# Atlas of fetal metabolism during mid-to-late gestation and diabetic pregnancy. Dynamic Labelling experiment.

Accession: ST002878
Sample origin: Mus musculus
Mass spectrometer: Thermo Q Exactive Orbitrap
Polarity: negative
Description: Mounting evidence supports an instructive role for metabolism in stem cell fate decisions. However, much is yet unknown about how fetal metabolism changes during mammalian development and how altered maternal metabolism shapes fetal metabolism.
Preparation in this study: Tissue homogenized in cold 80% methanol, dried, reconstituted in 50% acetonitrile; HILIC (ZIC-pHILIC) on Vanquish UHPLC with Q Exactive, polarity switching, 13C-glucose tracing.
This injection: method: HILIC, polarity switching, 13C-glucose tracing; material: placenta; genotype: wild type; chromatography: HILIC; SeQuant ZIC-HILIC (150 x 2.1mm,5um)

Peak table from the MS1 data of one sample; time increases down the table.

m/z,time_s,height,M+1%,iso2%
302.9334,366,4.8e4,-,-
344.1309,366,4.5e4,-,-
434.8884,366,4.5e4,-,-
296.9000,366,4.4e4,-,-
262.9155,366,4.4e4,-,-
418.9146,366,4.2e4,-,-
137.0566,366,4.1e4,-,-
360.9693,366,4.0e4,-,-
322.9171,366,3.8e4,-,-
478.8777,366,3.8e4,-,-
462.0401,366,3.6e4,-,-
358.8936,366,3.4e4,-,-
422.8731,366,3.2e4,-,-
382.0869,366,2.9e4,-,-
362.0841,369,1.9e5,-,-
130.0493,369,1.9e5,-,-
260.1490,369,1.9e5,-,-
155.0098,369,1.9e5,-,-
203.1022,369,1.8e5,-,-
119.0333,369,1.7e5,-,-
165.9895,369,1.7e5,-,-
239.0313,369,1.6e5,-,-
395.9849,369,1.6e5,-,-
320.0737,369,1.4e5,-,-
206.1018,369,1.4e5,-,-
220.0812,369,1.3e5,-,-
183.0258,369,1.3e5,-,-
460.0607,369,1.2e5,-,-
481.1781,369,1.2e5,-,-
100.0388,369,1.2e5,-,-
498.0162,369,1.2e5,-,-
398.0603,369,1.0e5,-,-
330.0789,369,1.0e5,-,-
223.0574,369,9.8e4,-,-
194.9454,369,9.8e4,-,-
210.0370,369,9.7e4,-,-
521.2089,369,9.5e4,-,-
423.2327,369,8.6e4,-,-
136.0153,369,8.5e4,-,-
285.5350,369,8.4e4,-,-
